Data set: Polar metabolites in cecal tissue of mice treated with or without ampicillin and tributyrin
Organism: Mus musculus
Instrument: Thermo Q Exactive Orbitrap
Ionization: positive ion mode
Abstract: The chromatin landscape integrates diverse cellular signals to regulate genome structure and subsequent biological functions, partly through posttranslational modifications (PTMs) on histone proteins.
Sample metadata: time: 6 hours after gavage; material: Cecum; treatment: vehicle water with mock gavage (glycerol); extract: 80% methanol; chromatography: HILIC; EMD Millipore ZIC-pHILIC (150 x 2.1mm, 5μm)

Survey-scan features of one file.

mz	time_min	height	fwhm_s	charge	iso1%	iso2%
738.508	2.43	3.8e5	12	-	-	-
460.312	2.43	3.2e5	9	-	-	-
504.339	2.43	3.0e5	7	-	-	-
214.180	2.46	4.2e5	14	1	15	-
195.138	2.46	3.4e5	14	-	-	-
213.149	2.46	2.0e5	16	-	-	-
109.101	2.46	2.0e5	23	-	-	-
173.117	2.46	1.9e5	27	-	-	-
101.060	2.46	1.8e5	27	-	-	-
99.044	2.46	1.5e5	20	-	-	-
179.143	2.46	1.2e5	16	-	-	-
151.112	2.46	1.1e5	23	-	-	-
149.117	2.46	1.1e5	12	-	-	-
267.159	2.46	8.2e4	14	-	-	-
209.117	2.46	7.9e4	14	-	-	-
169.122	2.46	7.7e4	29	-	-	-
220.133	2.46	7.5e4	12	-	-	-
372.259	2.46	7.5e4	12	-	-	-
211.169	2.46	7.3e4	16	-	-	-
390.072	2.46	6.3e4	11	-	-	-
302.233	2.46	6.2e4	16	-	-	-
93.070	2.46	5.9e4	46	-	-	-
240.181	2.46	5.8e4	11	-	-	-
297.233	2.46	5.0e4	19	-	-	-
534.348	2.46	7.6e5	14	-	-	-
685.577	2.46	7.3e5	30	-	-	-
578.374	2.46	7.1e5	12	-	-	-
652.411	2.46	5.8e5	14	-	-	-
277.216	2.48	6.2e5	19	1	21	-
235.190	2.48	5.5e5	13	1	17	-
123.080	2.48	4.1e5	18	1	9	-
73.065	2.48	2.4e5	20	-	-	-
171.102	2.48	1.9e5	14	-	-	-
215.128	2.48	1.8e5	18	-	-	-
181.122	2.48	1.4e5	18	-	-	-
179.128	2.48	1.3e5	11	-	-	-
81.070	2.48	1.1e5	36	-	-	-
211.133	2.48	1.1e5	37	-	-	-
218.139	2.48	9.2e4	11	-	-	-
246.152	2.48	8.7e4	9	-	-	-
328.233	2.48	8.6e4	16	-	-	-
157.086	2.48	8.4e4	25	-	-	-
125.096	2.48	8.1e4	30	-	-	-
249.170	2.48	7.7e4	16	-	-	-
199.133	2.48	7.1e4	32	-	-	-
285.170	2.48	6.7e4	36	-	-	-
165.127	2.48	6.5e4	18	-	-	-
226.165	2.48	6.4e4	11	-	-	-
183.138	2.48	6.4e4	20	-	-	-
273.170	2.48	6.0e4	23	-	-	-
416.285	2.48	5.7e4	11	-	-	-
177.127	2.48	5.5e4	20	-	-	-
280.139	2.48	5.4e4	9	-	-	-
253.180	2.48	5.3e4	34	-	-	-
370.258	2.48	5.2e4	11	-	-	-
55.054	2.48	5.1e4	7	-	-	-
179.107	2.48	5.1e4	23	-	-	-
133.101	2.48	4.7e4	32	-	-	-
145.086	2.48	4.4e4	29	-	-	-
826.594	2.49	6.6e5	20	-	-	-
446.296	2.49	5.0e5	14	-	-	-
798.563	2.49	4.7e5	16	-	-	-
859.532	2.49	4.3e5	16	-	-	-
678.506	2.49	4.3e5	20	-	-	-
842.661	2.49	3.9e5	13	-	-	-
824.578	2.49	3.7e5	18	1	61	-
721.556	2.49	3.7e5	16	-	-	-
623.504	2.49	3.5e5	13	-	-	-
465.342	2.49	3.4e5	7	-	-	-
855.575	2.49	3.0e5	18	-	-	-
856.574	2.49	2.8e5	16	-	-	-
749.582	2.49	1.9e5	13	-	-	-
229.144	2.51	6.9e5	16	1	13	-
200.165	2.51	4.0e5	14	1	15	-
264.181	2.51	3.5e5	14	1	10	-
97.065	2.51	3.4e5	20	-	-	-
155.107	2.51	3.3e5	22	-	-	-
115.075	2.51	2.8e5	21	-	-	-
183.102	2.51	2.1e5	14	-	-	-
141.091	2.51	2.1e5	25	-	-	-
95.085	2.51	1.9e5	29	-	-	-
139.112	2.51	1.8e5	30	-	-	-
358.244	2.51	1.4e5	13	-	-	-
171.149	2.51	1.4e5	13	-	-	-
187.144	2.51	1.4e5	13	-	-	-
122.096	2.51	1.4e5	13	-	-	-
121.101	2.51	1.4e5	23	-	-	-
278.160	2.51	1.3e5	11	-	-	-
180.102	2.51	1.3e5	11	-	-	-
89.060	2.51	1.3e5	27	-	-	-
111.080	2.51	1.2e5	25	-	-	-
186.149	2.51	1.2e5	22	-	-	-
169.086	2.51	1.2e5	30	-	-	-
254.159	2.51	1.2e5	13	-	-	-
402.270	2.51	1.1e5	13	-	-	-
99.080	2.51	1.1e5	28	-	-	-
336.202	2.51	1.0e5	14	-	-	-
283.154	2.51	1.0e5	14	-	-	-
335.221	2.51	1.0e5	22	-	-	-
324.202	2.51	1.0e5	13	-	-	-
275.201	2.51	9.3e4	18	-	-	-
123.117	2.51	8.7e4	27	-	-	-
201.112	2.51	8.5e4	20	-	-	-
267.180	2.51	8.5e4	14	-	-	-
153.091	2.51	8.5e4	30	-	-	-
247.154	2.51	8.4e4	14	-	-	-
227.164	2.51	8.1e4	20	-	-	-
139.075	2.51	8.0e4	25	-	-	-
258.116	2.51	7.9e4	7	-	-	-
131.070	2.51	7.9e4	14	-	-	-
246.170	2.51	7.6e4	16	-	-	-
241.143	2.51	7.3e4	29	-	-	-
197.117	2.51	7.1e4	20	-	-	-
113.096	2.51	7.0e4	18	-	-	-
197.154	2.51	6.4e4	20	-	-	-
350.217	2.51	6.1e4	16	-	-	-
165.091	2.51	5.8e4	23	-	-	-
339.253	2.51	5.8e4	50	-	-	-
266.160	2.51	5.8e4	9	-	-	-
290.160	2.51	5.7e4	13	-	-	-
300.217	2.51	5.6e4	18	-	-	-
319.227	2.51	5.5e4	30	-	-	-
295.191	2.51	5.4e4	30	-	-	-
268.176	2.51	5.3e4	9	-	-	-
311.185	2.51	5.2e4	20	-	-	-
150.113	2.51	5.2e4	27	-	-	-
250.165	2.51	5.1e4	16	-	-	-
289.165	2.51	5.0e4	14	-	-	-
259.154	2.51	4.9e4	16	-	-	-
271.190	2.51	4.8e4	18	-	-	-
276.181	2.51	4.8e4	22	-	-	-
231.123	2.51	4.8e4	20	-	-	-
127.112	2.51	4.8e4	21	-	-	-
325.201	2.51	4.8e4	27	-	-	-
169.134	2.51	4.6e4	13	-	-	-
179.091	2.51	4.4e4	7	-	-	-
835.533	2.52	4.3e5	14	-	-	-
852.609	2.52	4.1e5	23	-	-	-
775.568	2.52	3.8e5	11	-	-	-
854.625	2.52	3.6e5	13	-	-	-
863.562	2.52	3.4e5	7	-	-	-
216.196	2.54	5.0e5	11	1	12	-
253.144	2.54	4.0e5	11	1	14	-
165.112	2.54	3.7e5	9	-	-	-
224.165	2.54	3.6e5	14	1	14	-
117.091	2.54	2.0e5	13	-	-	-
255.159	2.54	1.9e5	18	-	-	-
221.175	2.54	1.9e5	11	-	-	-
210.170	2.54	1.9e5	11	-	-	-
272.186	2.54	1.8e5	13	-	-	-
229.191	2.54	1.8e5	11	-	-	-
315.253	2.54	1.8e5	13	-	-	-
126.091	2.54	1.6e5	11	-	-	-
131.107	2.54	1.5e5	20	-	-	-
360.061	2.54	1.4e5	13	-	-	-
314.217	2.54	1.4e5	13	-	-	-
239.164	2.54	1.2e5	14	-	-	-
223.154	2.54	1.2e5	18	-	-	-
59.049	2.54	1.0e5	21	-	-	-
142.123	2.54	9.0e4	20	-	-	-
367.284	2.54	8.6e4	16	-	-	-
221.154	2.54	8.5e4	16	-	-	-
298.165	2.54	8.5e4	14	-	-	-
182.139	2.54	8.3e4	9	-	-	-
243.123	2.54	7.8e4	16	-	-	-
156.138	2.54	7.7e4	14	-	-	-
164.074	2.54	7.4e4	9	-	-	-
317.211	2.54	7.2e4	22	-	-	-
356.279	2.54	6.4e4	18	-	-	-
214.144	2.54	6.1e4	16	-	-	-
125.060	2.54	6.0e4	22	-	-	-
261.134	2.54	5.7e4	13	-	-	-
152.128	2.54	5.4e4	7	-	-	-
271.154	2.54	5.1e4	23	-	-	-
318.300	2.54	4.9e4	13	-	-	-
290.142	2.54	4.8e4	7	-	-	-
304.176	2.54	4.6e4	14	-	-	-
198.185	2.54	4.6e4	7	-	-	-
204.123	2.54	4.5e4	22	-	-	-
281.175	2.54	4.4e4	18	-	-	-
603.534	2.55	7.3e5	18	1	41	-
840.574	2.55	7.0e5	22	-	-	-
601.519	2.55	7.0e5	16	1	49	-
809.649	2.55	6.7e5	20	-	-	-
852.560	2.55	6.5e5	16	-	-	-
816.574	2.55	4.2e5	13	-	-	-
651.535	2.55	3.7e5	18	-	-	-
861.544	2.55	3.2e5	13	-	-	-
827.598	2.55	2.9e5	16	-	-	-
674.439	2.55	2.2e5	20	-	-	-
234.170	2.57	9.5e4	13	-	-	-
337.237	2.57	8.6e4	30	-	-	-
286.310	2.57	7.8e4	14	-	-	-
165.031	2.57	7.6e4	9	-	-	-
182.058	2.57	7.4e4	9	-	-	-
210.134	2.57	7.1e4	13	-	-	-
257.175	2.57	6.7e4	20	-	-	-
231.159	2.57	5.1e4	25	-	-	-
715.608	2.58	6.7e5	32	-	-	-
597.487	2.58	2.9e5	14	-	-	-
688.580	2.58	2.5e5	16	-	-	-
843.664	2.58	2.0e5	18	-	-	-
850.594	2.58	1.6e5	9	-	-	-
267.196	2.60	8.9e4	22	-	-	-
407.264	2.60	7.9e4	11	-	-	-
203.139	2.60	5.6e4	13	-	-	-
371.228	2.60	5.3e4	9	-	-	-
237.149	2.60	5.2e4	30	-	-	-
116.107	2.60	5.0e4	23	-	-	-
319.212	2.60	4.6e4	16	-	-	-
785.651	2.61	7.0e5	23	-	-	-
841.577	2.61	3.4e5	20	-	-	-
618.419	2.61	1.7e5	7	-	-	-
771.504	2.61	1.5e5	7	-	-	-
853.614	2.61	1.5e5	7	-	-	-
646.407	2.61	1.5e5	13	-	-	-
274.274	2.63	3.0e5	16	1	16	-
344.243	2.63	2.2e5	20	1	23	-
369.384	2.63	2.0e5	16	1	24	-
253.165	2.63	1.7e5	11	-	-	-
291.195	2.63	1.6e5	14	1	19	-
190.144	2.63	1.5e5	14	-	-	-
143.107	2.63	1.4e5	34	-	-	-
128.107	2.63	1.1e5	14	-	-	-
270.191	2.63	1.0e5	23	-	-	-
264.139	2.63	7.9e4	9	-	-	-
154.123	2.63	6.1e4	13	-	-	-
187.097	2.63	5.7e4	22	-	-	-
160.133	2.63	5.1e4	7	-	-	-
166.086	2.63	4.9e4	20	-	-	-
314.181	2.63	4.9e4	13	-	-	-
342.228	2.63	4.8e4	14	-	-	-
577.519	2.64	6.2e5	22	1	51	-
783.636	2.64	6.0e5	13	-	-	-
605.549	2.64	3.5e5	18	-	-	-
664.454	2.64	3.1e5	14	-	-	-
648.423	2.64	2.9e5	13	-	-	-
518.386	2.64	2.6e5	9	-	-	-
707.592	2.64	2.2e5	13	-	-	-
844.676	2.64	2.2e5	9	-	-	-
620.392	2.64	1.6e5	14	-	-	-
652.538	2.64	1.5e5	11	-	-	-
652.443	2.64	1.3e5	9	-	-	-
453.368	2.64	1.3e5	7	-	-	-
172.133	2.66	7.9e5	18	1	10	-
327.201	2.66	2.0e5	11	-	-	-
158.118	2.66	1.7e5	18	-	-	-
269.211	2.66	1.5e5	13	-	-	-
260.132	2.66	1.3e5	14	-	-	-
385.379	2.66	1.1e5	16	1	30	-
156.102	2.66	8.9e4	95	-	-	-
292.176	2.66	7.1e4	23	-	-	-
160.097	2.66	7.1e4	14	-	-	-
408.241	2.66	6.4e4	9	-	-	-
141.102	2.66	6.1e4	13	-	-	-
159.102	2.66	5.9e4	34	-	-	-
223.133	2.66	4.7e4	27	-	-	-
636.424	2.67	5.7e5	14	1	32	-
815.691	2.67	5.7e5	20	-	-	-
457.331	2.67	4.3e5	13	1	25	-
623.410	2.67	3.4e5	14	-	-	-
441.207	2.67	2.7e5	9	-	-	-
860.613	2.67	2.0e5	7	-	-	-
716.610	2.67	1.9e5	13	-	-	-
846.548	2.67	1.6e5	13	-	-	-
290.269	2.69	4.1e5	13	1	19	-
219.113	2.69	3.4e5	11	1	13	-
209.138	2.69	2.9e5	9	-	-	-
253.155	2.69	2.7e5	22	-	-	-
313.237	2.69	1.8e5	27	-	-	-
200.128	2.69	1.2e5	13	-	-	-
217.144	2.69	9.7e4	16	-	-	-
243.159	2.69	9.6e4	13	-	-	-
287.222	2.69	8.4e4	9	-	-	-
202.086	2.69	8.1e4	11	-	-	-
223.097	2.69	7.6e4	7	-	-	-
190.107	2.69	7.5e4	18	-	-	-
112.076	2.69	7.2e4	13	-	-	-
225.149	2.69	7.2e4	32	-	-	-
212.165	2.69	7.0e4	11	-	-	-
329.232	2.69	5.6e4	20	-	-	-
251.201	2.69	4.9e4	27	-	-	-
717.590	2.70	4.4e5	27	-	-	-
742.636	2.70	3.2e5	16	1	46	-
506.317	2.70	2.6e5	11	-	-	-
550.343	2.70	1.4e5	9	-	-	-
621.311	2.70	1.4e5	7	-	-	-
673.527	2.70	1.2e5	7	-	-	-
606.372	2.70	1.1e5	7	-	-	-
104.107	2.72	5.7e5	20	-	-	-
186.113	2.72	5.2e5	9	-	-	-
185.129	2.72	5.2e5	16	1	11	-
258.279	2.72	4.2e5	13	1	19	-
276.139	2.72	3.9e5	9	-	-	-
74.060	2.72	2.1e5	16	-	-	-
139.087	2.72	1.5e5	9	-	-	-
167.107	2.72	1.2e5	27	-	-	-
276.196	2.72	1.1e5	22	-	-	-
188.165	2.72	9.5e4	7	-	-	-
199.108	2.72	9.3e4	7	-	-	-
317.269	2.72	9.2e4	13	-	-	-
99.055	2.72	7.7e4	25	-	-	-
270.155	2.72	7.4e4	11	-	-	-
127.075	2.72	6.9e4	29	-	-	-
85.065	2.72	6.4e4	27	-	-	-
111.055	2.72	4.7e4	23	-	-	-
260.186	2.72	4.7e4	9	-	-	-
144.048	2.72	4.6e4	25	-	-	-
462.291	2.73	4.3e5	9	-	-	-
632.385	2.73	2.8e5	9	-	-	-
676.412	2.73	1.7e5	7	-	-	-
514.318	2.73	1.5e5	7	-	-	-
562.348	2.73	1.2e5	11	-	-	-
148.076	2.75	1.6e5	7	-	-	-
143.082	2.75	1.5e5	22	-	-	-
246.243	2.75	1.3e5	11	-	-	-
304.158	2.75	1.2e5	16	-	-	-
144.982	2.75	1.1e5	23	-	-	-
382.244	2.75	1.1e5	9	-	-	-
185.117	2.75	8.7e4	30	-	-	-
111.044	2.75	7.8e4	16	-	-	-
146.980	2.75	5.9e4	23	-	-	-
134.063	2.75	5.9e4	11	-	-	-
83.049	2.75	5.9e4	30	-	-	-
207.123	2.75	5.4e4	7	-	-	-
210.087	2.75	5.4e4	9	-	-	-
176.092	2.75	5.3e4	7	-	-	-
109.065	2.75	5.1e4	30	-	-	-
189.148	2.75	4.6e4	9	-	-	-
315.109	2.75	4.6e4	7	-	-	-
140.107	2.75	4.5e4	14	-	-	-
474.358	2.76	4.6e5	11	1	28	-
604.433	2.76	2.2e5	7	-	-	-
638.438	2.76	1.6e5	7	-	-	-
455.315	2.76	9.0e4	9	-	-	-
309.206	2.78	3.2e5	20	1	22	-
196.097	2.78	2.8e5	7	-	-	-
300.290	2.78	2.3e5	11	1	20	-
174.149	2.78	2.0e5	9	-	-	-
418.265	2.78	1.8e5	11	-	-	-
144.102	2.78	1.1e5	52	-	-	-
335.206	2.78	9.0e4	7	-	-	-
272.222	2.78	8.2e4	11	-	-	-
238.165	2.78	8.0e4	7	-	-	-
89.079	2.78	4.6e4	18	-	-	-
594.376	2.79	6.8e5	14	1	32	-
588.359	2.79	4.8e5	12	-	-	-
472.342	2.79	2.8e5	7	-	-	-
476.373	2.79	2.1e5	7	-	-	-
173.128	2.81	4.6e5	7	-	-	-
414.358	2.81	4.5e5	9	1	19	-
177.112	2.81	3.4e5	9	-	-	-
321.227	2.81	3.1e5	9	-	-	-
422.326	2.81	2.4e5	7	-	-	-
374.238	2.81	2.2e5	7	-	-	-
262.238	2.81	1.7e5	7	-	-	-
399.358	2.81	1.3e5	9	-	-	-
272.258	2.81	1.3e5	7	-	-	-
165.112	2.81	1.1e5	9	-	-	-
287.114	2.81	1.1e5	7	-	-	-
296.170	2.81	9.6e4	11	-	-	-
279.144	2.81	9.5e4	9	-	-	-
226.128	2.81	9.3e4	9	-	-	-
191.091	2.81	8.8e4	7	-	-	-
122.027	2.81	8.3e4	11	-	-	-
353.232	2.81	7.9e4	16	-	-	-
236.149	2.81	7.8e4	11	-	-	-
117.102	2.81	7.5e4	21	-	-	-
303.191	2.81	6.5e4	7	-	-	-
70.065	2.81	4.7e4	14	-	-	-
578.417	2.82	6.5e5	11	-	-	-
456.280	2.82	4.9e5	9	-	-	-
536.371	2.82	4.9e5	11	-	-	-
606.449	2.82	4.8e5	12	-	-	-
592.470	2.82	4.2e5	9	-	-	-
199.149	2.84	4.0e5	9	-	-	-
386.326	2.84	3.8e5	9	-	-	-
396.311	2.84	3.5e5	9	1	20	-
371.327	2.84	2.9e5	9	-	-	-
107.070	2.84	2.1e5	9	-	-	-
313.185	2.84	1.9e5	7	-	-	-
346.259	2.84	1.7e5	14	-	-	-
330.212	2.84	1.7e5	9	-	-	-
293.161	2.84	1.4e5	9	-	-	-
138.091	2.84	1.4e5	11	-	-	-
301.285	2.84	1.1e5	7	-	-	-
85.027	2.84	7.5e4	7	-	-	-
85.028	2.84	7.5e4	11	-	-	-
274.165	2.84	6.7e4	7	-	-	-
107.085	2.84	5.8e4	11	-	-	-
184.170	2.84	5.6e4	9	-	-	-
276.127	2.84	4.5e4	7	-	-	-
572.370	2.85	7.3e5	9	-	-	-
444.369	2.85	6.8e5	7	-	-	-
442.352	2.85	6.3e5	7	-	-	-
453.344	2.85	4.5e5	7	-	-	-
440.337	2.85	3.3e5	7	-	-	-
452.313	2.85	3.2e5	7	-	-	-
580.360	2.85	2.9e5	14	-	-	-
130.086	2.87	7.8e5	14	1	6	-
